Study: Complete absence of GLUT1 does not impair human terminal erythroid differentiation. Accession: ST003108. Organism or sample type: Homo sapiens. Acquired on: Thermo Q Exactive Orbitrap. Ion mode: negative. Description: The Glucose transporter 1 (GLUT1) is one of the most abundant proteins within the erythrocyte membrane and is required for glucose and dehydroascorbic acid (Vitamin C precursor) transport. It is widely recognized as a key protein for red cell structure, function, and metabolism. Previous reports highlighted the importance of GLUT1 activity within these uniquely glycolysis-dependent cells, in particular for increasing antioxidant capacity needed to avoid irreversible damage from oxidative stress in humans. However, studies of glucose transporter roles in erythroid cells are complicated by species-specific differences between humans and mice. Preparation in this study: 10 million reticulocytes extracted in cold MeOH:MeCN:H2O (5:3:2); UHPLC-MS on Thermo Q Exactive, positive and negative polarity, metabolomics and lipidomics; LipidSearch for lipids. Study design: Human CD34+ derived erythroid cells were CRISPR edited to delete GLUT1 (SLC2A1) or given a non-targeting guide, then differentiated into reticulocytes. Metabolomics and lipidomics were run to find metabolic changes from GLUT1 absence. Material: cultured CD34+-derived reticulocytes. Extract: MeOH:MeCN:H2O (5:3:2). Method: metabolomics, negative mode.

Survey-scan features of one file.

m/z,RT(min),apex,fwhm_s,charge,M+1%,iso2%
194.9047,2.82,4.3e5,2,-,-,-
132.8987,2.82,3.4e5,3,-,-,-
150.8881,2.82,2.4e5,2,-,-,-
217.8531,2.82,1.2e5,4,1,8,-
118.8981,2.82,9.2e4,2,-,-,-
152.8851,2.82,7.7e4,2,-,-,-
195.9047,2.82,6.7e4,2,1,14,-
214.8585,2.82,5.9e4,3,-,-,-
485.2720,2.83,6.5e5,6,1,36,6
118.9253,2.83,1.4e5,29,-,-,-
99.9241,2.83,1.1e5,30,-,-,-
89.0227,2.84,1.2e5,3,-,-,-
134.0457,2.84,9.2e4,5,-,-,-
773.5331,2.88,6.1e4,4,1,53,-
587.3384,2.90,1.3e5,8,1,43,51
187.0964,2.90,6.3e4,4,-,-,-
166.9924,2.91,5.4e4,63,-,-,-
255.2323,2.92,3.2e7,3,1,17,1
355.1578,2.92,6.8e5,2,1,23,2
301.2379,2.92,1.6e5,3,1,16,-
511.4723,2.92,1.5e5,2,1,34,-
351.2202,2.92,1.0e5,3,1,20,-
100.9319,2.93,8.0e4,6,-,-,-
585.5276,2.93,8.4e5,3,1,43,9
729.6248,2.93,6.8e4,3,1,54,-
611.5433,2.96,1.2e5,2,1,46,-
281.2481,2.96,3.6e6,2,1,19,2
115.9191,2.98,1.2e5,37,-,-,-
112.9840,3.00,1.3e5,5,-,-,-
91.0204,3.03,6.3e4,3,-,-,-
269.2482,3.08,3.2e5,2,1,21,-
269.2482,3.16,4.1e5,2,1,17,-
112.9840,3.17,1.6e5,38,-,-,-
115.9191,3.25,1.3e5,24,-,-,-
118.9311,3.25,8.6e4,47,-,-,-
365.2642,3.31,5.2e5,46,1,21,36
161.9123,3.31,1.7e5,41,-,-,-
585.3513,3.31,5.5e4,18,1,35,-
429.2126,3.43,2.0e5,3,1,38,-
311.1683,3.43,1.4e5,48,-,-,-
265.1475,3.43,1.3e5,49,-,-,-
325.1839,3.43,1.2e5,49,-,-,-
339.1995,3.43,6.8e4,39,-,-,-
283.2637,3.45,1.7e7,3,1,20,2
158.9378,3.45,1.3e6,50,-,-,-
135.8933,3.45,6.1e5,4,1,6,34
613.5588,3.45,3.1e5,3,1,45,9
159.9379,3.45,2.0e5,51,-,-,-
383.1890,3.45,1.8e5,1,1,31,-
99.9241,3.45,1.8e5,33,-,-,-
194.9048,3.45,1.5e5,3,-,-,-
329.2693,3.45,1.2e5,2,1,22,-
379.2517,3.45,9.9e4,3,1,19,-
100.9319,3.45,7.3e4,29,-,-,-
567.5351,3.45,5.7e4,2,1,37,-
136.8901,3.54,1.9e6,4,-,-,-
704.5680,3.54,1.0e5,7,-,-,-
117.9271,3.56,1.5e6,48,-,-,-
99.9241,3.56,1.8e5,17,-,-,-
156.9433,3.56,6.9e4,49,-,-,-
951.5748,3.59,1.8e5,3,1,57,45
915.5981,3.59,1.0e5,3,1,60,23
87.0071,3.59,5.9e4,15,-,-,-
132.8664,3.64,6.2e4,19,-,-,-
116.9269,3.68,1.5e7,48,-,-,-
509.3609,3.68,8.9e5,32,1,33,37
114.9325,3.68,7.8e5,48,-,-,-
677.5491,3.68,7.0e5,8,1,53,44
305.1970,3.68,2.5e5,13,-,-,-
351.2024,3.68,1.9e5,13,1,17,-
341.1735,3.68,1.9e5,18,1,18,36
534.4083,3.68,1.2e5,8,-,-,-
365.2181,3.68,8.4e4,8,1,22,-
453.2705,3.68,7.9e4,5,1,32,-
87.0071,3.68,7.0e4,10,-,-,-
83.0234,3.68,2.9e5,22,1,4,-
687.5779,3.70,6.8e5,4,1,52,17
685.4620,3.70,3.2e5,3,2,65,-
533.4056,3.70,3.2e5,8,-,-,-
701.5936,3.70,2.4e5,4,1,45,18
724.4849,3.70,2.2e5,3,2,74,-
697.4622,3.70,2.0e5,4,2,87,-
473.3844,3.70,2.0e5,6,1,31,-
443.2416,3.70,1.3e5,8,1,24,39
723.4773,3.70,1.1e5,4,2,88,-
579.3569,3.70,8.5e4,6,1,58,-
705.4803,3.70,5.3e4,3,2,87,-
698.4696,3.70,3.3e5,4,2,76,-
711.4774,3.70,3.3e5,4,2,74,-
710.4703,3.70,2.3e5,4,2,81,-
684.4548,3.70,1.3e5,4,2,96,-
275.0541,3.70,1.1e5,8,-,-,-
641.5719,3.70,7.3e4,4,1,43,16
533.3512,3.70,6.8e4,4,1,39,-
595.3873,3.70,6.7e4,4,2,68,-
671.4464,3.70,6.7e4,4,2,112,-
692.4720,3.70,5.6e4,3,2,69,-
752.5606,3.71,1.1e5,3,1,45,18
766.5150,3.71,7.5e4,4,1,61,27
128.0086,3.71,7.5e4,9,-,-,-
285.0828,3.71,5.8e4,6,-,-,-
804.5755,3.71,2.5e5,3,1,49,15
744.5544,3.71,2.2e5,4,1,45,11
776.5434,3.71,1.9e5,3,1,40,21
558.3325,3.71,1.8e5,5,1,25,32
794.5458,3.71,1.1e5,4,1,43,41
814.5602,3.71,1.1e5,3,1,51,-
830.5911,3.71,1.1e5,3,1,56,-
832.6066,3.71,9.1e4,3,1,55,-
840.5755,3.71,7.0e4,3,1,39,24
277.0508,3.71,5.1e4,9,-,-,-
788.5442,3.72,1.1e6,3,1,48,15
810.5284,3.72,8.2e5,3,1,50,16
160.9341,3.72,3.9e5,3,-,-,-
834.5287,3.72,3.1e5,3,1,55,-
128.0338,3.72,2.4e5,3,-,-,-
808.5130,3.72,1.6e5,3,1,56,-
750.5270,3.72,9.6e4,3,1,50,-
802.5595,3.72,8.7e4,3,1,55,-
237.0909,3.72,6.8e4,3,-,-,-
747.5659,3.72,6.7e4,3,1,43,-
888.4693,3.72,5.8e4,2,-,-,-
134.8931,3.73,7.1e6,4,-,-,-
136.8902,3.73,2.3e6,4,-,-,-
135.8933,3.73,7.8e5,4,-,-,-
568.3614,3.73,5.2e5,3,1,31,7
132.8987,3.73,3.7e5,4,-,-,-
137.8904,3.73,2.6e5,4,-,-,-
134.0457,3.73,1.9e5,7,-,-,-
161.9123,3.73,1.7e5,5,-,-,-
154.9642,3.73,1.6e5,2,-,-,-
138.8886,3.73,6.5e4,4,-,-,-
152.9850,3.73,6.3e4,2,-,-,-
818.5911,3.73,6.2e4,4,1,43,-
470.1508,3.73,5.9e4,2,-,-,-
582.3772,3.73,1.7e5,4,1,35,-
173.0807,3.73,1.0e5,2,-,-,-
377.0852,3.73,8.6e4,2,-,-,-
159.0650,3.73,7.6e4,3,-,-,-
88.0024,3.73,6.6e4,6,-,-,-
115.9192,3.74,3.0e5,4,-,-,-
112.9840,3.74,2.8e5,2,-,-,-
208.9337,3.74,1.6e5,1,-,-,-
100.9320,3.74,1.5e5,4,-,-,-
117.0178,3.74,1.3e5,4,-,-,-
232.9240,3.74,1.1e5,2,-,-,-
145.0492,3.74,1.0e5,3,-,-,-
145.0312,3.74,9.9e4,6,-,-,-
187.0964,3.74,9.6e4,3,-,-,-
138.9692,3.74,7.3e4,3,-,-,-
131.0335,3.74,5.7e4,3,-,-,-
92.9997,3.74,5.6e4,4,-,-,-
286.9108,3.74,5.2e4,2,-,-,-
194.9048,3.75,1.6e6,12,-,-,-
215.0090,3.75,5.5e5,5,1,11,-
255.2325,3.75,3.5e5,9,1,19,-
165.0396,3.75,3.3e5,9,1,5,-
239.0591,3.75,3.1e5,8,-,-,-
195.9048,3.75,2.7e5,2,1,7,-
223.0276,3.75,2.6e5,7,-,-,-
171.0188,3.75,2.5e5,5,1,8,-
157.1221,3.75,2.5e5,7,1,10,-
126.9998,3.75,2.2e5,3,-,-,-
141.0155,3.75,1.6e5,3,-,-,-
92.9264,3.75,1.5e5,3,-,-,-
146.0234,3.75,1.5e5,4,1,8,-
162.0184,3.75,1.4e5,5,1,10,-
146.9646,3.75,1.4e5,2,-,-,-
316.8895,3.75,1.3e5,6,1,24,-
162.9299,3.75,1.2e5,1,-,-,-
313.0782,3.75,1.2e5,8,-,-,-
197.0598,3.75,1.2e5,8,1,13,-
593.1218,3.75,1.1e5,6,1,53,32
129.0906,3.75,1.1e5,5,-,-,-
94.9234,3.75,9.7e4,3,-,-,-
119.9454,3.75,9.6e4,2,-,-,-
121.0279,3.75,9.5e4,12,1,10,-
187.0088,3.75,9.0e4,2,-,-,-
272.8830,3.75,8.4e4,2,-,-,-
102.9552,3.75,8.4e4,2,-,-,-
210.9302,3.75,7.6e4,2,-,-,-
192.9104,3.75,7.4e4,12,-,-,-
172.9930,3.75,6.7e4,2,-,-,-
227.2010,3.75,6.4e4,5,-,-,-
202.9864,3.75,5.6e4,2,-,-,-
149.0082,3.75,5.4e4,9,-,-,-
73.0278,3.75,5.3e4,4,-,-,-
200.8919,3.75,7.3e5,2,-,-,-
89.0228,3.75,6.2e5,5,1,4,11
236.9154,3.75,5.7e5,3,-,-,-
196.9005,3.75,4.8e5,4,-,-,-
174.9524,3.75,1.2e5,2,-,-,-
201.8919,3.75,1.2e5,2,-,-,-
237.9151,3.75,1.0e5,3,-,-,-
239.9111,3.75,9.0e4,3,-,-,-
290.9030,3.75,8.8e4,3,-,-,-
171.1014,3.75,8.7e4,7,-,-,-
123.9005,3.75,6.8e4,5,-,-,-
317.9219,3.75,5.5e4,3,-,-,-
240.0580,3.75,5.2e4,6,-,-,-
111.0184,3.75,5.2e4,6,-,-,-
122.9680,3.76,2.6e6,2,-,-,-
276.8741,3.76,9.7e5,2,-,-,-
238.9113,3.76,4.6e5,4,-,-,-
278.8700,3.76,3.9e5,2,-,-,-
118.9230,3.76,3.3e5,2,-,-,-
198.8962,3.76,3.2e5,4,-,-,-
178.9438,3.76,3.0e5,3,-,-,-
240.9074,3.76,2.1e5,3,-,-,-
277.8739,3.76,2.0e5,2,-,-,-
180.9395,3.76,1.9e5,2,-,-,-
318.8844,3.76,1.5e5,2,1,22,93
123.9675,3.76,1.4e5,2,-,-,-
124.9649,3.76,9.1e4,2,-,-,-
75.0071,3.76,8.3e4,4,-,-,-
279.8700,3.76,8.0e4,2,-,-,-
280.8659,3.76,7.9e4,1,-,-,-
298.8781,3.76,7.6e4,2,-,-,-
300.8740,3.76,7.3e4,1,-,-,-
480.3090,3.76,7.1e4,4,1,24,-
418.8097,3.76,6.9e4,1,-,-,-
416.8140,3.76,6.6e4,2,-,-,-
284.9140,3.76,6.4e4,2,-,-,-
72.9914,3.76,6.2e4,4,-,-,-
242.9029,3.76,6.0e4,2,-,-,-
199.8962,3.76,5.3e4,4,-,-,-
96.9585,3.77,9.1e5,3,-,-,-
354.8517,3.77,1.4e5,4,1,30,73
202.9447,3.77,1.2e5,4,-,-,-
98.9703,3.77,3.1e5,4,-,-,-
96.9746,3.77,1.6e5,3,-,-,-
376.2255,3.77,1.0e5,4,1,20,-
196.8844,3.77,8.7e4,3,-,-,-
164.8879,3.77,6.8e4,3,-,-,-
378.2411,3.78,9.7e5,3,1,19,2
94.9790,3.78,3.3e5,7,-,-,-
239.0770,3.78,2.9e5,15,-,-,-
176.9481,3.78,2.4e5,4,-,-,-
172.9567,3.78,1.9e5,11,-,-,-
156.8935,3.78,1.2e5,5,-,-,-
76.9683,3.78,9.1e4,6,-,-,-
154.9460,3.78,8.9e4,9,-,-,-
88.9864,3.78,8.2e4,6,-,-,-
238.8912,3.78,6.7e4,5,-,-,-
142.9775,3.78,6.5e4,5,-,-,-
340.7957,3.78,5.6e4,4,-,-,-
352.8560,3.78,5.5e4,5,1,22,-
240.8702,3.79,2.6e5,6,-,-,-
162.8922,3.79,2.0e5,4,-,-,-
237.8706,3.79,1.8e5,6,-,-,-
238.8696,3.79,1.7e5,6,-,-,-
234.8716,3.79,1.5e5,6,-,-,-
160.8914,3.79,1.5e5,4,-,-,-
159.8926,3.79,1.4e5,4,-,-,-
239.8709,3.79,9.7e4,7,-,-,-
236.8699,3.79,9.5e4,6,-,-,-
242.8723,3.79,9.4e4,6,-,-,-
164.8942,3.79,7.6e4,5,-,-,-
161.8928,3.79,7.4e4,4,-,-,-
158.8919,3.79,6.6e4,5,-,-,-
200.9490,3.79,5.5e4,7,-,-,-
354.3188,3.80,8.3e4,8,-,-,-
314.3357,3.80,6.7e4,7,-,-,-
380.2570,3.81,1.5e5,3,1,24,-
191.0187,3.81,1.2e5,10,-,-,-
264.9517,3.82,1.6e5,8,1,4,-
114.9347,3.83,9.7e4,8,-,-,-
78.9574,3.86,1.1e5,6,-,-,-
196.8939,3.86,8.5e4,8,-,-,-
272.8830,3.86,8.2e4,10,-,-,-
217.8532,3.86,6.2e4,12,-,-,-
96.9680,3.87,2.5e5,11,-,-,-
176.9348,3.87,9.0e4,10,-,-,-
174.9458,3.87,5.8e4,9,-,-,-
505.9878,3.87,5.3e4,12,-,-,-
78.9574,3.90,9.9e4,6,-,-,-
294.8308,3.90,5.6e4,12,1,31,-
112.9841,4.04,1.9e5,14,1,2,-
126.9998,4.04,1.7e5,10,-,-,-
141.0156,4.04,8.9e4,10,1,6,-
84.9891,4.04,8.2e4,12,-,-,-
162.9589,4.04,7.1e4,9,-,-,-
204.9698,4.04,7.0e4,9,-,-,-
190.9540,4.04,6.8e4,11,1,3,-
232.9650,4.04,5.1e4,9,1,5,-
